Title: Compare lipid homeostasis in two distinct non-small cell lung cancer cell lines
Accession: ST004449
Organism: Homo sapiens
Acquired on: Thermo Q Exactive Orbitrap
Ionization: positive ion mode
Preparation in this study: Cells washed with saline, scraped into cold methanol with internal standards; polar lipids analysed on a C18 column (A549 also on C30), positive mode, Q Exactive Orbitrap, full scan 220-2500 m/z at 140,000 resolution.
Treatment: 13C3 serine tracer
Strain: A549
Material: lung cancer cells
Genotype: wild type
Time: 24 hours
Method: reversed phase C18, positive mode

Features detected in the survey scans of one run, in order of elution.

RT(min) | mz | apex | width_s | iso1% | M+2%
1.33 | 298.0973 | 7.3e5 | 6 | 26 | 4
1.33 | 302.1104 | 3.6e5 | 6 | 8 | -
1.40 | 381.0798 | 4.9e5 | 42 | 15 | -
1.46 | 282.0419 | 1.8e5 | 78 | - | -
1.48 | 547.9019 | 3.9e5 | 5 | 34 | 12
1.48 | 529.8911 | 3.5e5 | 4 | 32 | 13
1.48 | 278.9545 | 2.7e5 | 20 | - | -
1.56 | 362.9577 | 1.9e5 | 30 | - | -
2.68 | 233.0786 | 2.6e5 | 16 | 14 | -
2.75 | 266.1728 | 5.3e5 | 20 | 15 | -
2.86 | 226.1802 | 3.9e5 | 20 | 14 | -
2.95 | 300.0618 | 1.4e6 | 270 | - | -
2.95 | 301.0581 | 7.7e5 | 575 | - | -
3.39 | 274.9752 | 1.9e5 | 155 | - | -
3.54 | 299.0767 | 2.0e5 | 6 | - | -
3.63 | 338.9677 | 2.1e5 | 168 | - | -
3.75 | 256.9646 | 1.8e5 | 142 | - | -
4.00 | 372.1627 | 2.3e5 | 59 | - | -
4.01 | 367.2091 | 1.9e5 | 8 | 19 | -
4.04 | 458.1998 | 3.3e5 | 39 | - | -
4.11 | 331.2048 | 9.5e5 | 6 | 18 | 5
4.11 | 353.1865 | 4.1e5 | 5 | 19 | -
4.15 | 377.1806 | 2.1e5 | 28 | - | -
4.15 | 399.1777 | 2.0e5 | 7 | - | -
4.21 | 268.1883 | 4.1e5 | 8 | - | -
4.32 | 463.2173 | 2.3e5 | 20 | 23 | -
4.33 | 480.2440 | 4.6e5 | 19 | - | -
4.34 | 238.1778 | 3.2e5 | 6 | - | -
4.36 | 261.1097 | 3.2e5 | 7 | 17 | -
4.40 | 294.2041 | 2.1e5 | 5 | 19 | -
4.47 | 566.2809 | 1.1e6 | 11 | 27 | 6
4.50 | 317.1721 | 8.4e5 | 6 | 20 | -
4.51 | 277.1797 | 4.9e5 | 6 | 20 | -
4.51 | 299.1613 | 3.3e5 | 6 | 19 | -
4.55 | 283.2071 | 3.5e5 | 6 | 9 | -
4.56 | 282.2038 | 2.3e6 | 7 | - | -
4.57 | 395.2403 | 2.1e5 | 7 | - | -
4.57 | 228.1957 | 1.2e6 | 13 | 15 | -
4.58 | 214.0896 | 2.7e5 | 19 | 12 | -
4.59 | 502.1927 | 2.4e5 | 10 | 28 | -
